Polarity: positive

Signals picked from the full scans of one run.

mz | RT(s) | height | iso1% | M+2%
757.086 | 226 | 3.1e3 | - | -
773.166 | 227 | 1.4e4 | 51 | -
853.458 | 227 | 1.2e4 | - | -
853.659 | 227 | 9.4e3 | - | -
837.659 | 227 | 9.4e3 | - | -
853.257 | 227 | 9.2e3 | - | -
765.575 | 227 | 7.4e3 | 84 | -
772.914 | 227 | 7.2e3 | 152 | -
853.860 | 227 | 6.0e3 | - | -
946.501 | 227 | 5.7e3 | - | -
756.747 | 227 | 5.4e3 | - | -
861.051 | 227 | 5.3e3 | - | -
934.253 | 227 | 5.0e3 | - | -
711.388 | 227 | 4.8e3 | - | -
908.091 | 227 | 4.7e3 | - | -
907.895 | 227 | 4.5e3 | - | -
853.060 | 227 | 4.4e3 | 76 | -
694.316 | 227 | 4.4e3 | 31 | -
946.298 | 227 | 4.3e3 | - | -
926.074 | 227 | 4.0e3 | - | -
907.694 | 227 | 3.8e3 | - | -
860.843 | 227 | 3.6e3 | - | -
868.476 | 227 | 3.3e3 | - | -
908.299 | 227 | 3.2e3 | - | -
921.681 | 227 | 2.1e4 | 12 | -
768.237 | 227 | 1.9e4 | 9 | -
921.882 | 227 | 1.8e4 | 16 | -
768.070 | 227 | 1.4e4 | 117 | -
768.570 | 227 | 1.3e4 | - | -
922.082 | 227 | 1.2e4 | - | -
918.487 | 227 | 9.4e3 | - | -
918.689 | 227 | 8.6e3 | - | -
929.480 | 227 | 7.8e3 | - | -
653.213 | 227 | 7.6e3 | - | -
658.775 | 227 | 7.3e3 | - | -
918.285 | 227 | 6.9e3 | - | -
934.007 | 227 | 6.4e3 | - | -
653.358 | 227 | 6.4e3 | - | -
921.277 | 227 | 6.1e3 | - | -
922.290 | 227 | 6.1e3 | - | -
933.759 | 227 | 6.1e3 | 90 | -
918.891 | 227 | 6.0e3 | - | -
767.901 | 227 | 6.0e3 | 74 | -
747.411 | 227 | 5.9e3 | - | -
946.704 | 227 | 5.6e3 | - | -
788.920 | 227 | 5.3e3 | - | -
892.741 | 227 | 4.9e3 | 68 | -
926.274 | 227 | 4.7e3 | - | -
362.057 | 227 | 4.6e3 | - | -
653.503 | 227 | 4.5e3 | - | -
658.924 | 227 | 4.4e3 | - | -
929.068 | 227 | 4.3e3 | - | -
788.756 | 227 | 4.3e3 | 126 | -
868.230 | 227 | 4.1e3 | 55 | -
910.919 | 227 | 4.0e3 | 86 | -
946.904 | 227 | 3.8e3 | - | -
926.479 | 227 | 3.7e3 | - | -
734.566 | 227 | 3.6e3 | - | -
834.430 | 227 | 3.5e3 | - | -
717.709 | 227 | 3.5e3 | - | -
929.672 | 227 | 3.3e3 | 57 | -
925.877 | 227 | 3.1e3 | - | -
711.220 | 227 | 3.0e3 | 117 | -
921.480 | 227 | 1.6e4 | 26 | -
765.407 | 227 | 8.1e3 | 95 | -
922.280 | 227 | 7.8e3 | - | -
747.208 | 227 | 5.9e3 | - | -
929.270 | 227 | 5.3e3 | - | -
747.611 | 227 | 4.7e3 | - | -
919.088 | 227 | 4.0e3 | - | -
774.561 | 227 | 3.6e3 | - | -
385.147 | 228 | 2.3e4 | 15 | -
658.357 | 228 | 9.4e3 | - | -
658.160 | 228 | 9.0e3 | - | -
657.959 | 228 | 5.6e3 | - | -
672.369 | 228 | 3.8e3 | - | -
672.566 | 228 | 3.7e3 | - | -
548.635 | 228 | 3.4e3 | 60 | -
672.768 | 228 | 3.3e3 | - | -
548.801 | 228 | 3.2e3 | - | -
686.375 | 228 | 1.9e4 | 35 | -
857.963 | 228 | 1.4e4 | 18 | -
687.177 | 228 | 1.4e4 | - | -
858.216 | 228 | 1.4e4 | - | -
572.814 | 228 | 8.8e3 | - | -
857.713 | 228 | 7.7e3 | - | -
694.363 | 228 | 4.7e3 | - | -
694.162 | 228 | 4.4e3 | - | -
867.451 | 228 | 3.6e3 | - | -
694.568 | 228 | 3.2e3 | - | -
572.147 | 229 | 1.2e4 | - | -
835.444 | 229 | 5.0e3 | 32 | -
827.848 | 229 | 4.3e3 | - | -
835.778 | 229 | 3.3e3 | - | -
828.054 | 229 | 3.7e3 | - | -
827.645 | 229 | 3.6e3 | - | -
112.978 | 230 | 1.3e4 | - | -
204.174 | 230 | 3.6e3 | - | -
801.688 | 230 | 3.4e3 | - | -
844.250 | 230 | 1.7e4 | - | -
